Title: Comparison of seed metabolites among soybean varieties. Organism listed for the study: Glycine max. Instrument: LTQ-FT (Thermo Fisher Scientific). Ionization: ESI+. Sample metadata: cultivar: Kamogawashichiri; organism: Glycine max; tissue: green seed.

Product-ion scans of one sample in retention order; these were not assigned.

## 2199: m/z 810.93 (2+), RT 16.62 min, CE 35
strong (>30%): 680.04 736.61
medium (5-30%): 665.82 666.64 681.08 722.65 737.54 788.08 788.88 793.23 994.46 1065.53 1066.62 1164.54 1165.61 1221.64 1222.66
weak (<5%): 308.22 727.87 1166.66

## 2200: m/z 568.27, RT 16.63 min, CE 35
strong (>30%): 227.18 435.07
medium (5-30%): 191.18 209.18 228.19 388.64 433.11 434.22
weak (<5%): 436.14

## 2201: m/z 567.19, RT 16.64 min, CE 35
strong (>30%): 433.34 434.14
medium (5-30%): 227.20 435.14

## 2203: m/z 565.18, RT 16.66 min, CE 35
strong (>30%): 433.12

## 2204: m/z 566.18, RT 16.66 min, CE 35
strong (>30%): 433.11
medium (5-30%): 434.21

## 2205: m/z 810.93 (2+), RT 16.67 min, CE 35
strong (>30%): 680.10 736.62
medium (5-30%): 666.06 681.07 722.64 737.61 788.18 793.68 994.55 1065.65 1164.58 1165.57 1221.62 1222.52
weak (<5%): 667.10 723.61 727.72 789.05 793.02 794.68 1066.64 1166.63

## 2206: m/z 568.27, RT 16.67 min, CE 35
strong (>30%): 227.15 435.11
medium (5-30%): 191.14 209.15 388.75 433.08 434.24
weak (<5%): 228.20 436.25

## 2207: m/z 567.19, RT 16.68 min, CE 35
strong (>30%): 433.18 434.06
medium (5-30%): 227.24 435.08

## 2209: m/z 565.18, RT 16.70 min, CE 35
strong (>30%): 433.10

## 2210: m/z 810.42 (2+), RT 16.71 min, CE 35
strong (>30%): 680.12 722.66 736.36 737.09
medium (5-30%): 308.25 456.48 666.11 667.06 679.20 681.12 727.79 737.94 788.15 789.07 793.23 994.52 1065.55 1066.50 1164.57 1165.61 1166.63 1221.57 1222.60
weak (<5%): 421.25 439.27 723.51 995.52 1223.59

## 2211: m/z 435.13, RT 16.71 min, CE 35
strong (>30%): 389.20 417.03
medium (5-30%): 297.20 390.17 418.12
weak (<5%): 407.16

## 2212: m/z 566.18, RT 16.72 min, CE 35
strong (>30%): 433.16
medium (5-30%): 434.06

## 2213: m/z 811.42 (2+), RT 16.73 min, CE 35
strong (>30%): 680.11 736.65
medium (5-30%): 665.86 666.48 681.06 722.37 723.09 727.82 737.57 787.90 788.68 793.15 794.11 1065.49 1066.65 1164.62 1165.56 1221.62
weak (<5%): 308.23 728.82 780.40 994.47 1166.64 1222.63

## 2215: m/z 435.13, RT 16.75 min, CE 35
strong (>30%): 389.14 417.10
medium (5-30%): 297.20 390.27 407.02 418.19

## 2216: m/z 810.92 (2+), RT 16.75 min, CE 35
strong (>30%): 666.12 679.95 680.58 722.73 736.37 737.03 1164.59
medium (5-30%): 308.28 666.99 723.78 727.61 728.54 737.85 788.19 789.06 793.21 794.04 994.53 1065.56 1066.58 1165.62 1166.56 1221.65 1222.71 1223.70
weak (<5%): 439.28 672.24 795.41

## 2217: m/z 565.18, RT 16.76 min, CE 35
strong (>30%): 433.05
medium (5-30%): 490.84

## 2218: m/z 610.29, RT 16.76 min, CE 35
strong (>30%): 397.28 448.27
medium (5-30%): 195.14 236.23 365.32 368.25 396.57 398.26 436.22 449.31 577.34 578.41
weak (<5%): 224.18 366.22 395.37 399.29 413.30 434.32 437.26 450.43 591.34 592.28

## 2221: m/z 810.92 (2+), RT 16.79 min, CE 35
strong (>30%): 679.82 680.45 736.58
medium (5-30%): 666.05 722.66 737.44 788.10 789.05 793.18 1065.55 1164.56 1165.63 1166.59 1221.62 1222.57
weak (<5%): 308.24 667.10 681.27 738.11 994.59 1066.63

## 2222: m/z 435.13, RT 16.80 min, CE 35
strong (>30%): 389.21 417.02
medium (5-30%): 297.19 390.17 418.04
weak (<5%): 407.04

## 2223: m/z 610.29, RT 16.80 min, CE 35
strong (>30%): 397.25 448.27
medium (5-30%): 195.19 236.19 365.21 368.24 398.28 436.24 449.39 577.44 578.31
weak (<5%): 366.29 395.38 399.29 413.21 437.34 450.32 591.64 592.51

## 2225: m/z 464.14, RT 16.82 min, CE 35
strong (>30%): 199.14 289.12 392.94 410.89 429.01 446.69
medium (5-30%): 140.08 181.14 223.25 231.18 248.21 249.04 266.16 290.20 307.09 399.88 411.92 430.05
weak (<5%): 155.23 230.55 385.99 390.93 394.04 410.28 427.65

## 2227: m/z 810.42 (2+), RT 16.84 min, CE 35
strong (>30%): 680.05 736.61
medium (5-30%): 666.06 681.02 722.38 723.12 737.59 788.20 789.16 793.63 1065.46 1164.64 1165.68 1221.59 1222.62
weak (<5%): 308.35 439.23 538.40 727.66 995.49 1066.65 1166.70

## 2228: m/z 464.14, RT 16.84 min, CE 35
strong (>30%): 199.16 289.09 392.86 410.99 429.05 446.65
medium (5-30%): 140.17 155.08 181.17 223.10 230.99 248.11 249.00 266.01 290.21 306.95 393.92 399.76 410.38 428.41 430.14 447.71
weak (<5%): 212.94 390.92 412.09

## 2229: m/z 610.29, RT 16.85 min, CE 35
strong (>30%): 397.23 448.26
medium (5-30%): 195.13 236.20 365.29 366.33 368.34 398.29 399.27 436.27 449.32 577.37 578.33
weak (<5%): 395.29 434.18 450.42 592.37

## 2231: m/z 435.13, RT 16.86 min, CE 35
strong (>30%): 389.18 417.04
medium (5-30%): 297.17 390.21 407.11 418.16
weak (<5%): 391.21

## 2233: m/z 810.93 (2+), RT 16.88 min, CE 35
strong (>30%): 680.00 736.66
medium (5-30%): 666.14 681.06 722.63 723.54 727.80 737.56 788.12 793.56 1065.54 1164.59 1165.57 1221.69 1222.81
weak (<5%): 308.29 667.16 788.98 994.50 1066.53 1166.49

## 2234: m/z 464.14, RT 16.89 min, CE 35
strong (>30%): 199.11 289.11 392.91 411.05 429.03 446.66
medium (5-30%): 181.07 223.07 231.02 248.28 248.98 266.00 290.08 306.97 394.12 428.41 430.08 445.97
weak (<5%): 140.06 155.04 213.04 230.36 390.82 412.02 447.73

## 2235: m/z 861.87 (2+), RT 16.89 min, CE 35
strong (>30%): 644.88 738.65 739.54 767.91 816.11 824.58
medium (5-30%): 645.56 687.60 692.17 702.35 704.39 710.49 731.07 740.53 742.44 750.72 758.89 759.73 760.42 768.85 792.68 801.96 806.43 812.62 825.36 1407.60 1476.64 1477.52

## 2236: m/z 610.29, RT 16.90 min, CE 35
strong (>30%): 397.24 448.27
medium (5-30%): 195.23 236.18 365.24 366.33 368.25 398.40 436.15 449.30 577.33 578.28
weak (<5%): 174.24 395.33 434.36 437.34 450.35 592.43

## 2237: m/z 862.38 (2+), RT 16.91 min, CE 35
strong (>30%): 738.99 824.61
medium (5-30%): 627.30 653.59 668.83 691.96 694.84 704.58 710.28 730.33 732.82 740.10 744.84 758.81 766.69 768.32 797.84 803.06 811.20 813.04 815.67 816.97 825.53 844.09 966.25 967.29 1288.44 1476.75

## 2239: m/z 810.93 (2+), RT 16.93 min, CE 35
strong (>30%): 680.05 736.64
medium (5-30%): 666.12 681.01 722.73 727.72 737.51 738.19 787.93 792.90 793.72 994.45 1065.49 1066.63 1164.61 1165.53 1221.56 1222.68
weak (<5%): 667.03 723.67 788.66

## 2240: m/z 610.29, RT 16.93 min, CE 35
strong (>30%): 397.30 398.23 448.29
medium (5-30%): 195.06 236.16 365.20 368.28 396.56 436.20 449.31 450.38 577.36 578.36
weak (<5%): 366.19 395.28 399.36 437.28

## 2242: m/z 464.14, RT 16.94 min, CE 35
strong (>30%): 199.09 231.00 289.20 393.06 410.97 428.94 446.58
medium (5-30%): 155.07 181.01 223.20 248.39 249.07 266.04 317.31 392.44 394.02 430.16 447.63 454.49
weak (<5%): 140.14 145.13 307.24 333.87 344.21 382.52 444.16 448.25

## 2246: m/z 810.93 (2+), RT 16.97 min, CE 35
strong (>30%): 680.11 736.62
medium (5-30%): 666.10 680.99 722.70 727.77 737.66 787.86 788.68 793.33 1065.39 1066.48 1164.58 1165.54 1166.55 1221.62 1222.61
weak (<5%): 308.15 667.10 671.61 728.59 794.21 994.51

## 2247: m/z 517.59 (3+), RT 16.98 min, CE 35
strong (>30%): 351.34 455.23 549.01 623.29 663.11 701.25
medium (5-30%): 199.20 227.21 235.23 253.23 342.30 408.46 449.27 456.39 464.84 540.40 550.17 606.58 624.33 654.28 663.96 702.32 718.50 727.31 728.13 736.39 815.43 844.49

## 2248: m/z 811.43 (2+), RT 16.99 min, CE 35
strong (>30%): 679.84 680.64 736.61
medium (5-30%): 666.10 722.40 723.07 737.60 788.20 789.06 793.66 1065.57 1164.56 1165.61 1221.65 1222.60
weak (<5%): 308.20 727.72 728.52 994.46 995.47 1066.68 1166.58

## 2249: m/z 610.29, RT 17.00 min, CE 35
strong (>30%): 397.33 448.29
medium (5-30%): 195.11 236.14 365.31 368.22 396.28 398.29 436.33 449.32 577.35 578.30
weak (<5%): 174.20 224.23 366.30 591.36

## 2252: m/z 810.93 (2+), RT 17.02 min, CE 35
strong (>30%): 680.04 736.38 737.10
medium (5-30%): 666.09 667.07 681.02 722.57 723.28 727.44 728.17 738.14 788.19 789.32 793.67 994.53 1065.54 1066.59 1164.57 1165.62 1166.77 1221.70 1222.76
weak (<5%): 308.29 421.27 555.39 671.24 672.16 792.79

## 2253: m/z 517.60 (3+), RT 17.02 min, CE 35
strong (>30%): 351.40 549.10 663.06
medium (5-30%): 227.22 235.27 253.24 342.32 408.23 408.85 449.22 455.29 502.87 506.18 540.18 549.89 600.59 606.29 606.97 623.28 624.28 654.51 663.89 701.25 702.23 727.73 736.48 815.52 850.70

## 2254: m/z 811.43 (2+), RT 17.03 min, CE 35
strong (>30%): 680.09 736.59
medium (5-30%): 665.89 666.58 680.88 681.69 722.69 727.64 737.61 788.16 793.18 1065.56 1066.60 1164.58 1165.60 1221.64 1222.70
weak (<5%): 723.50 789.15 794.20 994.53 995.50 1166.60

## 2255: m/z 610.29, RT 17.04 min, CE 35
strong (>30%): 397.20 448.28
medium (5-30%): 195.11 236.23 365.14 366.27 368.28 398.28 436.23 449.30 577.36 578.34
weak (<5%): 224.25 395.34 399.40 434.31 450.29

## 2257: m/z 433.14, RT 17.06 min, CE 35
strong (>30%): 127.04
medium (5-30%): 288.96 306.90
weak (<5%): 128.04 145.00 162.94 270.91

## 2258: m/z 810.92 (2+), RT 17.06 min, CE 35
strong (>30%): 680.10 736.64
medium (5-30%): 665.91 666.62 681.08 722.73 727.90 737.47 787.96 788.59 793.23 1065.51 1164.54 1165.59 1166.70 1221.59 1222.56
weak (<5%): 671.33 738.12 789.54 794.20 994.45 1066.54

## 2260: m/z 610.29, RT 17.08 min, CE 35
strong (>30%): 397.24 448.25
medium (5-30%): 195.19 236.18 365.44 368.22 398.33 436.15 449.25 450.36 577.36 578.34
weak (<5%): 224.22 366.36 369.16 399.39 437.22 579.35 592.40

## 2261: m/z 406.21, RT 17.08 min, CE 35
strong (>30%): 209.15
medium (5-30%): 191.11 387.84
weak (<5%): 131.09 369.96

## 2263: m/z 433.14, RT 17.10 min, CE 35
strong (>30%): 127.03
medium (5-30%): 307.03
weak (<5%): 128.12 145.02 163.08 270.96 288.94

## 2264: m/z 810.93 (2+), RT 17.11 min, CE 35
strong (>30%): 679.78 736.61
medium (5-30%): 666.17 680.39 681.06 722.64 727.89 737.56 787.95 788.68 793.26 994.52 1065.62 1164.59 1165.58 1221.63 1222.66
weak (<5%): 308.20 538.37 793.92 1066.54 1166.66

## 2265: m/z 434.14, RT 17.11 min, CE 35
strong (>30%): 127.03
medium (5-30%): 128.07 289.17
weak (<5%): 145.06 162.95 307.01

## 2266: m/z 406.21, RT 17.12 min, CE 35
strong (>30%): 209.20
medium (5-30%): 131.09 191.17 369.88 387.98
weak (<5%): 334.18 387.32

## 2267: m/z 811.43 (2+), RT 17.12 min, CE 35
strong (>30%): 680.15 736.63
medium (5-30%): 666.16 680.97 722.75 737.61 788.11 793.56 994.57 1065.55 1164.58 1165.62 1221.55
weak (<5%): 308.17 667.02 681.57 727.70 789.04 995.69 1066.61 1166.56 1222.62

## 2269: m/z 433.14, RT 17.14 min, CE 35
strong (>30%): 127.11
medium (5-30%): 288.98 307.03
weak (<5%): 145.02 163.02
